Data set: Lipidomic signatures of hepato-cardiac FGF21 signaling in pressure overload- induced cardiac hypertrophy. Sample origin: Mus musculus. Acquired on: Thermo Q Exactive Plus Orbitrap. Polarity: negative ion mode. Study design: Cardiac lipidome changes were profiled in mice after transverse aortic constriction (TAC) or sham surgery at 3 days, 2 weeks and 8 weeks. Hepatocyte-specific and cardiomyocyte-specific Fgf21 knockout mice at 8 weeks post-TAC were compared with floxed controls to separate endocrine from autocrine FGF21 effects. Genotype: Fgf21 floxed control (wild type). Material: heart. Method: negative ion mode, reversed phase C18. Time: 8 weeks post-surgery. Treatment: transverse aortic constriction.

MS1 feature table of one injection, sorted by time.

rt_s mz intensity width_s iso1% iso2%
895 208.8483 1.6e5 8 - -
895 198.9035 9.2e4 4 - -
895 217.8776 7.7e4 5 - -
895 190.8583 5.9e4 4 - -
895 176.8584 2.9e5 7 - -
895 293.1797 1.3e5 66 - -
895 238.9321 6.5e4 12 - -
896 178.8553 1.4e5 9 - -
896 1040.8060 7.2e4 4 - -
896 839.6197 6.4e4 12 - -
897 859.5887 1.9e5 13 - -
897 1395.9337 8.8e4 4 - -
898 613.0506 6.4e4 30 - -
898 381.0202 8.3e4 19 - -
898 629.0254 6.0e4 23 - -
900 1027.8664 9.2e4 7 64 -
900 729.6159 3.9e5 8 48 11
900 725.6420 3.3e5 7 53 -
900 709.6472 8.4e4 9 - -
900 743.5955 6.1e4 4 - -
900 541.0310 6.0e4 20 - -
901 1469.9471 2.6e5 8 96 -
901 473.2828 2.4e5 7 31 -
901 599.0349 6.0e4 24 - -
902 555.0294 6.1e4 26 - -
902 481.3328 6.1e4 10 - -
903 164.9957 6.3e4 29 - -
903 610.5614 6.1e4 9 - -
903 722.6676 9.2e4 4 - -
903 701.5848 6.2e4 8 - -
904 176.8582 1.1e5 4 - -
904 513.0192 8.2e4 35 - -
904 245.0042 8.2e4 27 - -
904 230.9880 7.7e4 9 - -
904 607.0226 6.9e4 14 - -
904 315.0076 6.9e4 13 - -
904 651.0489 6.7e4 17 - -
904 621.0384 6.3e4 40 - -
904 736.4880 6.8e4 4 - -
904 575.0531 6.7e4 54 - -
905 427.0412 6.2e4 6 - -
905 595.0229 6.1e4 44 - -
905 367.0205 6.0e4 71 - -
906 332.9984 7.4e4 124 - -
906 453.0183 6.7e4 46 - -
906 317.0066 6.3e4 18 - -
906 655.0609 6.3e4 27 - -
906 507.0283 5.9e4 38 - -
906 1497.9807 3.7e5 7 83 -
906 210.8478 1.7e5 4 - -
906 673.0516 6.4e4 70 - -
906 535.0220 5.9e4 30 - -
907 385.0115 7.5e4 64 - -
907 212.9971 6.9e4 4 - -
907 591.0478 6.5e4 254 - -
907 597.0560 6.0e4 12 - -
907 683.0350 6.0e4 15 - -
907 669.0396 5.9e4 15 - -
907 701.0461 7.0e4 8 - -
907 557.0256 6.3e4 46 - -
909 859.5885 1.8e5 18 73 -
910 264.9908 7.0e4 74 - -
911 158.8919 2.8e5 9 - -
911 293.1797 1.4e5 19 - -
911 332.8558 8.2e4 12 - -
911 258.9008 8.0e4 9 - -
911 338.8579 6.4e4 7 - -
911 269.0021 6.2e4 69 - -
911 353.0048 5.8e4 35 - -
912 246.8237 3.2e5 165 - -
912 243.8240 2.3e5 9 - -
912 240.8250 2.0e5 12 - -
912 217.8776 1.3e5 6 - -
912 245.8243 1.2e5 11 - -
912 335.8566 8.2e4 10 - -
912 224.9951 7.7e4 38 - -
912 843.5934 7.7e4 20 67 -
912 525.0190 6.4e4 58 - -
912 284.9971 5.8e4 47 - -
913 336.8563 1.7e5 9 - -
913 198.9034 1.2e5 6 - -
913 333.8566 1.1e5 9 - -
913 230.9312 9.1e4 19 - -
913 197.8070 7.3e4 5 - -
913 244.8970 2.6e5 7 - -
913 171.8842 8.0e4 5 - -
913 247.8922 8.0e4 6 - -
913 195.8099 6.8e4 4 - -
914 199.8502 1.1e5 10 - -
914 190.8583 9.1e4 5 - -
914 164.8879 8.6e4 36 - -
914 212.9971 8.2e4 5 - -
914 601.0310 6.8e4 148 - -
914 239.8681 6.5e4 6 - -
914 235.9305 6.5e4 33 - -
914 170.8321 6.0e4 4 - -
915 176.8584 3.2e5 12 - -
915 657.0568 6.8e4 25 - -
915 629.0624 6.3e4 17 - -
915 335.0140 6.1e4 74 - -
915 545.0258 6.6e4 57 - -
915 238.9321 6.4e4 35 - -
916 1423.9660 1.6e5 6 75 -
916 463.0227 7.5e4 66 - -
916 577.0321 7.3e4 49 - -
916 230.9880 7.3e4 10 - -
916 451.0393 7.2e4 69 - -
916 279.0064 6.2e4 165 - -
916 641.0450 6.2e4 52 - -
916 589.0318 6.2e4 47 - -
916 463.0028 5.8e4 12 - -
917 1471.9633 1.4e5 7 89 -
917 381.2326 6.9e4 42 - -
917 445.0321 6.4e4 69 - -
917 685.0510 5.9e4 4 - -
917 204.9886 1.0e5 45 - -
917 399.0105 7.9e4 23 - -
917 381.0200 7.1e4 46 - -
917 627.0293 6.9e4 72 - -
917 254.0057 5.9e4 14 - -
917 659.0359 5.9e4 41 - -
917 509.0244 5.9e4 40 - -
918 236.9953 7.9e4 79 - -
918 573.0571 6.9e4 50 - -
919 724.4873 1.2e5 7 101 -
919 367.0041 7.6e4 61 - -
919 509.0442 7.5e4 84 - -
919 543.0467 7.1e4 71 - -
919 597.0556 6.5e4 54 - -
919 633.0376 6.1e4 36 - -
919 230.9881 6.8e4 6 - -
920 158.8919 2.3e5 12 - -
920 395.0156 6.6e4 15 - -
920 467.0341 6.6e4 59 - -
920 395.0353 6.0e4 9 - -
920 435.0080 5.8e4 21 - -
920 539.0349 5.8e4 74 - -
921 212.9974 1.0e5 12 - -
921 477.0380 6.8e4 89 - -
921 176.9970 6.8e4 22 - -
921 397.2272 6.4e4 17 - -
921 421.0121 6.3e4 37 - -
921 559.0220 5.9e4 24 - -
922 152.8854 7.7e4 7 - -
922 437.0234 9.9e4 25 - -
922 481.0129 6.8e4 102 - -
922 549.0377 6.6e4 61 - -
923 561.0371 7.6e4 73 - -
923 629.0253 6.1e4 31 - -
923 605.0263 6.2e4 36 - -
924 245.0042 7.3e4 24 - -
924 396.1470 7.0e4 6 - -
924 230.9873 6.4e4 13 - -
926 220.1086 7.4e4 25 - -
926 173.0709 6.6e4 11 - -
926 709.6478 6.1e4 15 - -
928 207.1132 5.9e4 15 - -
928 513.0192 8.2e4 59 - -
928 477.0181 6.9e4 29 - -
928 172.8886 6.7e4 35 - -
929 293.1798 1.6e5 21 - -
929 301.0118 6.7e4 31 - -
930 158.8919 2.9e5 16 - -
930 200.9392 2.7e5 22 - -
930 244.8229 2.5e5 141 - -
930 158.8849 2.4e5 37 - -
930 155.8858 2.2e5 50 - -
930 189.8880 1.9e5 37 - -
930 163.8865 1.7e5 19 - -
930 199.8502 1.4e5 6 - -
930 551.0336 8.0e4 123 - -
930 234.9996 6.9e4 73 - -
930 363.0094 6.8e4 16 - -
930 198.8636 6.5e4 12 - -
930 232.9296 6.5e4 22 - -
930 843.5938 6.2e4 5 - -
930 541.0509 6.2e4 88 - -
930 177.8879 6.0e4 10 - -
930 269.0021 5.8e4 27 - -
931 212.9972 6.7e4 6 - -
931 389.0060 6.5e4 21 - -
931 162.8872 6.4e4 37 - -
931 176.9970 6.2e4 44 - -
932 629.0624 6.1e4 16 - -
933 176.8583 3.1e5 9 - -
933 353.0246 8.6e4 181 - -
933 1425.9819 8.2e4 8 80 -
933 356.9995 7.4e4 237 - -
933 194.9878 7.0e4 8 - -
933 569.0244 7.0e4 51 - -
933 433.0485 6.4e4 14 - -
933 429.0370 6.2e4 65 - -
933 647.0534 5.9e4 91 - -
934 230.9882 6.9e4 12 - -
934 537.0182 6.1e4 72 - -
935 331.0028 5.8e4 23 - -
935 401.0058 8.7e4 43 - -
935 1455.0068 7.2e4 7 - -
936 1478.0124 2.5e5 6 81 40
936 334.8556 1.2e5 75 - -
